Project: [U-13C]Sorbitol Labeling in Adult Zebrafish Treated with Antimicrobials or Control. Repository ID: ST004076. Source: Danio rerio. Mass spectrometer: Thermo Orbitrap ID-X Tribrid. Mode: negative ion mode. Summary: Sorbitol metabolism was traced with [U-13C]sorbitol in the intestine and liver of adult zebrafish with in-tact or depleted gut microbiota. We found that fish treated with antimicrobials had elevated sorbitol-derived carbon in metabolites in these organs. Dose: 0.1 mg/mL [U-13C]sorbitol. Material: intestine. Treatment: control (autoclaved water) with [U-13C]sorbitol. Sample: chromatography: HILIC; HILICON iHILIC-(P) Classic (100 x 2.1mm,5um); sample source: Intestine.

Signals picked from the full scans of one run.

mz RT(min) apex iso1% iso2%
116.929 5.50 3.7e3 - -
126.987 5.51 2.7e4 - -
124.994 5.52 1.6e4 - -
79.957 5.52 9.1e3 - -
120.038 5.53 2.1e4 - -
181.036 5.53 7.5e3 - -
247.093 5.53 6.0e3 - -
121.031 5.54 3.9e4 - -
328.045 5.54 1.7e4 11 -
184.072 5.54 6.1e3 19 -
117.019 5.55 9.9e3 - -
129.039 5.55 5.4e3 - -
83.025 5.55 4.4e3 - -
181.037 5.56 8.0e3 6 -
220.083 5.57 2.6e4 - -
144.030 5.57 6.9e3 - -
182.989 5.59 9.0e4 - -
187.098 5.61 1.0e5 5 -
166.054 5.62 4.2e3 - -
243.009 5.63 7.3e3 - -
182.989 5.64 1.0e5 2 -
153.030 5.64 7.7e3 10 -
322.115 5.65 6.5e4 9 -
102.056 5.65 4.0e4 - -
120.038 5.66 2.4e4 - -
270.101 5.66 1.5e4 - -
187.108 5.66 5.3e3 - -
151.061 5.67 2.7e4 - -
114.936 5.67 2.0e4 - -
105.017 5.67 7.2e3 - -
121.031 5.68 6.3e4 - -
147.030 5.68 8.7e3 - -
76.970 5.68 6.0e3 - -
138.987 5.68 3.9e3 - -
179.056 5.70 1.3e5 1 -
101.061 5.70 8.8e3 - -
146.025 5.70 7.9e3 - -
156.998 5.70 5.3e3 - -
180.059 5.70 4.6e3 - -
256.236 5.70 4.5e3 - -
134.865 5.70 4.1e3 - -
146.046 5.71 5.4e4 3 -
73.030 5.71 5.3e4 - -
189.040 5.71 4.0e4 6 -
75.009 5.71 3.1e4 - -
157.123 5.71 2.5e4 - -
202.119 5.71 1.3e4 10 -
159.066 5.71 3.6e3 - -
147.030 5.72 9.6e3 - -
94.981 5.73 7.2e4 - -
120.035 5.74 7.7e3 - -
98.024 5.75 4.1e3 - -
68.996 5.76 2.8e4 - -
114.936 5.76 1.9e4 - -
125.900 5.77 3.2e4 - -
171.041 5.78 8.5e3 9 -
99.009 5.78 3.4e3 - -
255.233 5.79 3.3e4 - -
259.068 5.79 5.7e3 - -
143.107 5.79 5.2e3 - -
123.027 5.79 4.4e3 - -
88.004 5.79 4.4e3 - -
157.123 5.81 2.8e4 - -
114.936 5.82 1.8e4 - -
187.072 5.82 3.9e3 - -
96.970 5.83 1.3e4 - -
169.098 5.85 5.2e3 - -
155.005 5.85 3.6e3 - -
174.956 5.86 2.0e4 - -
99.020 5.86 6.8e3 - -
116.928 5.86 6.2e3 - -
139.051 5.86 3.9e3 - -
179.046 5.86 3.7e3 - -
148.062 5.88 2.1e4 6 -
156.001 5.88 7.7e3 - -
147.030 5.90 1.1e4 - -
114.936 5.90 1.1e4 - -
155.005 5.90 4.4e3 - -
100.040 5.90 3.9e3 - -
244.031 5.90 3.8e3 - -
155.004 5.90 3.8e3 - -
215.083 5.91 4.0e4 11 -
151.043 5.91 5.4e3 - -
173.009 5.91 4.8e3 - -
203.087 5.91 4.2e3 - -
228.993 5.91 4.2e3 - -
136.891 5.92 4.4e3 - -
203.088 5.92 3.6e3 - -
300.008 5.92 3.5e3 - -
134.895 5.93 1.9e4 - -
305.208 5.94 5.7e3 - -
285.085 5.94 3.4e3 - -
230.046 5.95 6.7e3 12 -
226.996 5.96 1.3e4 - -
236.004 5.97 4.2e3 - -
147.030 5.98 5.9e3 - -
87.003 5.99 4.9e3 - -
353.162 6.00 4.5e3 - -
120.038 6.01 2.1e4 - -
119.947 6.01 6.6e3 - -
114.056 6.02 5.1e4 - -
253.093 6.03 9.6e4 - -
193.072 6.03 2.9e4 6 -
118.993 6.03 8.0e3 - -
158.061 6.04 9.8e3 - -
146.082 6.05 4.6e4 4 -
147.030 6.05 4.4e3 - -
254.096 6.06 4.7e3 22 -
111.020 6.08 3.4e3 - -
171.066 6.10 8.4e3 - -
328.045 6.12 3.5e3 - -
214.065 6.13 5.5e3 - -
87.009 6.13 3.8e3 - -
114.936 6.14 2.2e4 - -
127.015 6.14 4.7e3 - -
78.919 6.16 3.7e4 - -
147.030 6.16 6.4e3 - -
196.059 6.16 6.2e3 12 -
157.037 6.17 2.8e4 4 -
124.991 6.20 6.5e3 - -
78.919 6.23 5.6e4 - -
128.035 6.23 1.9e4 4 -
121.031 6.23 1.6e4 - -
198.076 6.25 4.7e3 17 -
78.919 6.27 5.8e4 - -
88.041 6.27 3.9e3 - -
169.849 6.28 1.2e4 - -
142.917 6.28 4.2e3 - -
212.059 6.29 3.6e3 - -
198.074 6.30 8.0e3 - -
112.987 6.30 7.6e3 - -
171.847 6.30 3.8e3 - -
176.817 6.31 4.5e3 - -
80.917 6.32 6.4e4 - -
167.851 6.32 8.3e3 - -
318.061 6.32 3.9e3 - -
101.025 6.32 3.7e3 - -
120.038 6.33 1.6e4 - -
364.087 6.33 3.8e3 26 -
283.087 6.34 1.6e4 16 5
345.080 6.34 4.5e3 11 -
78.919 6.35 5.2e4 - -
178.815 6.35 5.8e3 - -
121.031 6.37 1.2e4 - -
129.056 6.38 5.5e3 - -
180.813 6.39 3.4e3 - -
322.114 6.40 9.8e3 18 -
284.062 6.40 8.3e3 - -
147.030 6.40 5.4e3 - -
121.031 6.42 1.3e4 - -
114.936 6.43 2.1e4 - -
280.104 6.43 3.5e3 - -
112.999 6.45 6.6e3 - -
256.059 6.45 5.9e3 - -
259.068 6.45 4.6e3 - -
283.078 6.46 4.0e4 7 2
125.900 6.46 2.8e4 - -
222.070 6.46 1.1e4 - -
112.052 6.46 6.0e3 - -
144.066 6.46 4.7e3 - -
68.996 6.47 3.2e4 - -
134.028 6.47 4.4e3 - -
120.038 6.50 2.4e4 - -
115.040 6.50 5.1e3 - -
112.052 6.51 1.6e4 - -
189.040 6.51 1.1e4 - -
146.046 6.51 7.8e3 - -
162.982 6.52 2.8e4 - -
248.150 6.52 1.5e4 - -
201.025 6.52 7.0e3 - -
99.020 6.52 3.5e3 - -
142.020 6.53 1.8e4 - -
147.946 6.54 8.1e3 - -
125.900 6.58 3.7e4 - -
82.041 6.58 3.6e3 - -
121.031 6.59 9.9e3 6 -
116.934 6.59 8.4e3 - -
202.079 6.59 8.0e3 - -
172.957 6.59 3.4e3 - -
143.991 6.60 4.0e3 - -
274.051 6.61 7.1e3 - -
116.928 6.61 3.4e3 - -
83.025 6.62 1.3e4 - -
88.040 6.62 1.0e4 - -
114.936 6.63 2.0e4 - -
299.073 6.64 1.0e5 6 1
111.020 6.64 4.4e3 - -
128.010 6.64 3.6e3 - -
141.019 6.65 9.9e3 - -
113.989 6.65 3.8e3 - -
217.003 6.66 4.3e4 - -
272.054 6.66 2.4e4 8 -
151.043 6.66 3.7e3 - -
236.077 6.67 3.4e4 7 -
296.098 6.67 5.0e3 - -
121.039 6.67 4.1e3 - -
155.046 6.68 3.8e3 - -
165.036 6.69 5.7e3 - -
102.056 6.69 4.6e3 - -
250.011 6.69 4.2e3 - -
